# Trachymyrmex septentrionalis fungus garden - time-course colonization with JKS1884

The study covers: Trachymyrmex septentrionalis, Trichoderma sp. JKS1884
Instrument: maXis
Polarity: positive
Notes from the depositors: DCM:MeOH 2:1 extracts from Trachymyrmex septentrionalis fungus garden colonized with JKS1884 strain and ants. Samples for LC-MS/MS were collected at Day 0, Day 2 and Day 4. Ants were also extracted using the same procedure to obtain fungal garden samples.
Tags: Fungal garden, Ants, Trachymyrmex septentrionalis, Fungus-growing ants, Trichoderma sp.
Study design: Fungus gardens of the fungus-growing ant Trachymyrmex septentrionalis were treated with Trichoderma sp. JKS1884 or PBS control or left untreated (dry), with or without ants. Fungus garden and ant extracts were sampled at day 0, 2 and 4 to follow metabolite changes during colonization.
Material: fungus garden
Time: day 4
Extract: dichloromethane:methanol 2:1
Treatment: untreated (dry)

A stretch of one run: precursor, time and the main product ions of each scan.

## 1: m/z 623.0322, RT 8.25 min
strong (>30%): 540.0052 623.0322 477.9891 558.0164
medium (5-30%): 475.9925 393.9704 455.9851 541.0073 415.9709 413.9749 331.9538 351.9602 457.9828 289.9439 478.9901
weak (<5%): 291.9374 353.9555 463.3365 373.9661 290.9282 352.9469 333.9503 395.9687

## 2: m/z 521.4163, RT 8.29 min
strong (>30%): 521.4150
weak (<5%): 119.0905 296.3321 268.2985 267.2594 351.2066 270.3208 279.1087 251.1602 149.1372 519.3701 458.3733 427.3617 96.0992 277.2168 109.1085 163.1104 435.2482 519.4427 97.1032 159.1013 519.4078 239.2357 251.1258 448.4763 163.1508 183.1336 189.1421 165.0598 171.1169 254.2522 315.1879 193.1273 203.1128 169.0302 505.3558

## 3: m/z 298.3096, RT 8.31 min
strong (>30%): 298.3079
weak (<5%): 131.0915 261.1633 189.1183 215.1550 125.0940 135.0695 260.2362 214.2168 140.1508

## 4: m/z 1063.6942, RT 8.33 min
strong (>30%): 1063.6941
medium (5-30%): 1061.6814 903.5853 889.5658 933.5669 904.5859 729.4541 715.4437 603.3491 975.6054 589.3330 727.4542 743.4704 934.5552 333.2037 917.6013 601.3380 641.3715 531.3252 1029.6904 901.6077 976.6014
weak (<5%): 773.4460 815.5041 587.3508 477.2475 615.3541 801.4672 757.4789 645.3656 590.3440 557.3388 429.2235 890.5678 573.3414 519.2855

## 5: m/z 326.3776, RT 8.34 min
strong (>30%): 326.3742 284.2938
medium (5-30%): 285.2982 324.3212 324.3694 116.1049
weak (<5%): 310.3110 243.2469 200.1996 113.1177 157.1019 201.1646 102.0975 237.2366 309.3090 282.3179 135.0933 144.1439 267.2659 103.0778 169.0796 296.2946

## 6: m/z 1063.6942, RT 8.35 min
strong (>30%): 1063.6956
medium (5-30%): 903.5836 933.5548 904.5864 589.3401 729.4589 1061.6757 757.4879 743.4683 603.3506 715.4418 917.5948 573.3434 587.3561 643.3488 773.4558 889.5696 901.6102 601.3364 758.4860 739.4757 975.6043 771.4691 869.5951 787.4626 405.2222 429.2221 333.2034 727.4614 934.5557 1029.6914 713.4612 711.4546 918.6005
weak (<5%): 613.3369 417.2211

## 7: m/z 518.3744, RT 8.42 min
strong (>30%): 361.1918 417.2545 305.1304
medium (5-30%): 362.1947 473.3163 418.2582 249.0682
weak (<5%): 306.1337 474.3199

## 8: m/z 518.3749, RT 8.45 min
strong (>30%): 361.1920 417.2545
medium (5-30%): 305.1301 362.1963 418.2573 473.3165 249.0685
weak (<5%): 306.1333 363.2021

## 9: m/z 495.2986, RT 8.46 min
strong (>30%): 495.2971
medium (5-30%): 300.3307
weak (<5%): 212.2173 383.2364 97.0668 95.0909 301.3354 135.1183 357.0860 191.1038 269.3025 249.1837 478.5158 202.0823 317.1742 139.0788 145.1017 203.1799 152.1451 151.0694 147.1170 221.1120 411.3827 109.1016 479.5430 105.0567 171.0893 183.1207 182.1006 198.0835 201.1237 215.1351 391.2936 378.2512 474.4646 267.2909

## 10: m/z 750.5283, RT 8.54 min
strong (>30%): 575.5030 576.5069
medium (5-30%): 467.3719 313.2733 468.3756 239.2372 577.5092 180.1393 591.4973 352.1522 479.3694 109.1062
weak (<5%): 306.2794 609.5097 314.2768 606.5547 266.1519 263.2383 278.1164 168.1762 337.2725 245.2259 592.4998 95.0919

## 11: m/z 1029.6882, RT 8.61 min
strong (>30%): 941.5955 1029.6891 942.6035 853.5058 335.2151 854.5096
medium (5-30%): 755.4724 781.4879 907.5993 923.5835 333.2049 629.3628 812.5761 901.5757 943.6058 587.3506 811.5714 855.5605 1027.6759 924.5933 265.1410 783.4963 683.4399 757.4839 545.3414 739.4709 643.3732 795.4952 571.3613 499.3323 605.3701 517.3399 445.2546 613.3748 433.2556 723.4659

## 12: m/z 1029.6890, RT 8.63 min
strong (>30%): 941.6003 1029.6906 942.6027 853.5121 781.4901
medium (5-30%): 854.5137 943.6101 629.3694 795.5038 335.2181 923.5883 779.5034 755.4758 557.3421 907.5995 782.4893 783.5004 811.5690 739.4760 681.3969 699.4402 924.5975 317.2087 333.2036 683.4415 851.5676 669.3994 869.5800 757.4832 763.4760 685.4639 835.5051 871.5950 617.3594 796.4993 601.3687

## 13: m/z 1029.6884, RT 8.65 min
strong (>30%): 941.5991 1029.6882 942.5996 629.3655 781.4846 923.5874
medium (5-30%): 853.5071 643.3819 795.4988 613.3710 943.6011 335.2187 683.4472 699.4496 627.3858 571.3604 741.4568 779.5014 685.4635 669.3977 763.4844 599.3530 757.4903 782.4982 783.4969 717.4579 333.2032 811.5699 854.5153 557.3444 630.3690 755.4665 701.4594 445.2570 739.4742 851.5697

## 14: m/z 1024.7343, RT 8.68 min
strong (>30%): 261.2222 147.1187 161.1349 277.2143 755.4763 941.6074 173.1326 109.1051 121.1060 209.1165 95.0926 741.4545 175.1476 135.1174 149.1358 229.1483 781.4868 589.3391 145.1041 163.1499 241.1390 147.0845 187.1516 149.0983 643.3605 395.2424 203.1774 531.3251 335.2490 505.3507 185.1315 683.4377 813.4744 133.1071 163.1140 901.5735

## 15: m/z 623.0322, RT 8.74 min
strong (>30%): 623.0323 540.0068 477.9893 558.0165
medium (5-30%): 475.9927 393.9689 455.9872 413.9751 415.9722 541.0088 331.9517 351.9586 457.9802 353.9566 289.9440 269.9372 478.9877
weak (<5%): 333.9487 290.9295 395.9656 352.9456 559.0198 349.9630 451.3384 287.9460

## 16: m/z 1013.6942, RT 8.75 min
strong (>30%): 1013.6938 923.5882 925.5967 629.3693 925.6268 924.5991 926.6140 885.5732 741.4951 741.4560 259.1706
medium (5-30%): 886.5834 725.4609 1011.6930 335.2206 835.4941 433.2545 795.5124 667.4530 739.4786 611.3607 557.3569 726.4524 247.1328 613.3820 797.4974 573.3342 697.4581 623.3889 121.1072 827.5826 517.3141 606.4591 765.4929 589.3605 782.4926

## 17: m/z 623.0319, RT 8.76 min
strong (>30%): 623.0317 540.0046 477.9894 558.0155
medium (5-30%): 475.9929 455.9875 393.9689 415.9723 413.9775 541.0073 331.9518 457.9821 351.9568 289.9441
weak (<5%): 353.9534 329.9560

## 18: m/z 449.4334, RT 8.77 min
strong (>30%): 393.3468 159.1191 165.1309 173.1350 179.1421 147.1207 161.1329 107.0898 189.1654 171.1230 121.1043 119.0922 105.0734 177.1646 135.1231 394.3577 187.1456 111.1227 163.1213 165.1637 133.1060 175.1479 157.1035 123.1197 95.0922 166.1674 177.1273 432.4547 413.4110 158.1045 109.1036 137.0979 200.2379 127.0382 134.1098 267.1934

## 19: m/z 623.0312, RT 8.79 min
strong (>30%): 623.0315 540.0052 477.9877
medium (5-30%): 558.0172 393.9697 475.9934 455.9884 413.9764 541.0074 415.9713 331.9529 457.9842 289.9430 351.9589
weak (<5%): 287.9473 353.9538 395.9656 478.9864

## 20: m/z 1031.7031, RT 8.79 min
strong (>30%): 1031.6976 943.6135 944.6167
medium (5-30%): 769.4824 945.6301 629.3655 1029.6968 857.5842 727.4814 757.4877 699.4432 813.4922 617.3698 901.5714 783.4916 941.6041 335.2185 715.4380 839.5731 858.5836 755.4846 505.2750 601.3687 770.4788 353.1569 515.3360 515.2672 405.2240 717.4540 587.3579 477.2341 771.4951 615.3529 533.3390 685.4662 797.5105

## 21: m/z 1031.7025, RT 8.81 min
strong (>30%): 1031.7025 943.6184 944.6187
medium (5-30%): 629.3643 335.2191 783.5101 389.2301 333.2032 699.4455 769.4838 1029.6901 857.5745 945.6257 755.4772 505.2815 365.2339 599.3553 717.4590 1013.6935 727.4791 813.4805 433.2534 601.3665 431.2429 641.3596 557.3429 109.1053 909.6132 317.2091 573.3671 613.3695 543.3229 597.3735 559.3530 925.5960 461.2506

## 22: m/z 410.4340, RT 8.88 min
strong (>30%): 394.4383 352.3922 353.3954
medium (5-30%): 395.4418 410.4298 392.3886 408.4249 354.3999 408.4500 100.1178
weak (<5%): 157.1032 392.4285 338.3894

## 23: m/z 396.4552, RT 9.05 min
strong (>30%): 396.4552
medium (5-30%): 354.3740 328.3222
weak (<5%): 355.3764 284.3291 200.2357 394.3480 145.1038 380.4250 159.1117 144.1850 394.4468 172.2015 95.0918 109.1091 96.0916 338.3787 256.2994 228.2673 329.3315 297.3290 199.1476 378.3712 285.3336 98.1110 239.2347 270.3265 381.4333 120.0811 117.0786 123.1223 300.3268 226.2583 201.1615 352.3912 157.1056

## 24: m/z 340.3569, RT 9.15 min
strong (>30%): 340.3565
weak (<5%): 338.3433

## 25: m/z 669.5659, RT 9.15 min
strong (>30%): 163.1504 181.1606 379.3199 237.2234 361.3087 435.3814 121.1053
medium (5-30%): 417.3708 209.1907 199.1711 182.1635 191.1801 397.3283 407.3521 95.0897 255.2306 135.1208 107.0905 109.1042 380.3243 164.1529 123.1199 453.4004 436.3842 149.1321 343.3001 418.3738 139.1157 97.1052 399.3618 389.3421 153.1298 111.0859 362.3099 111.1205 125.1005

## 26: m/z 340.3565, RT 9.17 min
strong (>30%): 340.3567
medium (5-30%): 340.3895

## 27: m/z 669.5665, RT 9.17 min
strong (>30%): 181.1611 163.1520 379.3218 237.2227 361.3095 435.3788 182.1632 109.1067
medium (5-30%): 121.1050 219.2112 209.1930 199.1711 417.3725 135.1212 191.1779 149.1324 397.3286 238.2270 95.0917 389.3445 139.1123 161.1325 137.0983 399.3560 159.1170 107.0948 227.1974 407.3547 164.1510 123.1191 179.1472 415.3048 97.0699 235.2083 111.1231 255.2331

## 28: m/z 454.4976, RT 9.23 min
strong (>30%): 300.3255 452.5155
medium (5-30%): 301.3279 95.0914 282.3114 109.1084 187.0365
weak (<5%): 338.3743 123.1170 283.3152 403.4249

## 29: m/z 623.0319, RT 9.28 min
strong (>30%): 540.0045 623.0311 477.9887 558.0167
medium (5-30%): 475.9918 393.9698 455.9858 415.9723 413.9747 331.9532 541.0085 351.9569 289.9431 457.9816 329.9601 287.9491 559.0215 353.9578 478.9837 291.9358 269.9362 395.9647
weak (<5%): 125.9960 371.9686 311.9435 349.9659 391.9709 245.9379 290.9267 206.9694 333.9493 274.9276 309.9522 352.9467 211.0940 494.0049

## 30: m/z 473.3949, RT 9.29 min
strong (>30%): 473.3948
weak (<5%): 471.3765 154.0069 165.1320 455.5376 284.3285 283.0516 182.0772 111.0820 161.1355 167.0699 135.0814 135.1182 147.1015 193.1940 300.3391 250.1387 306.1717
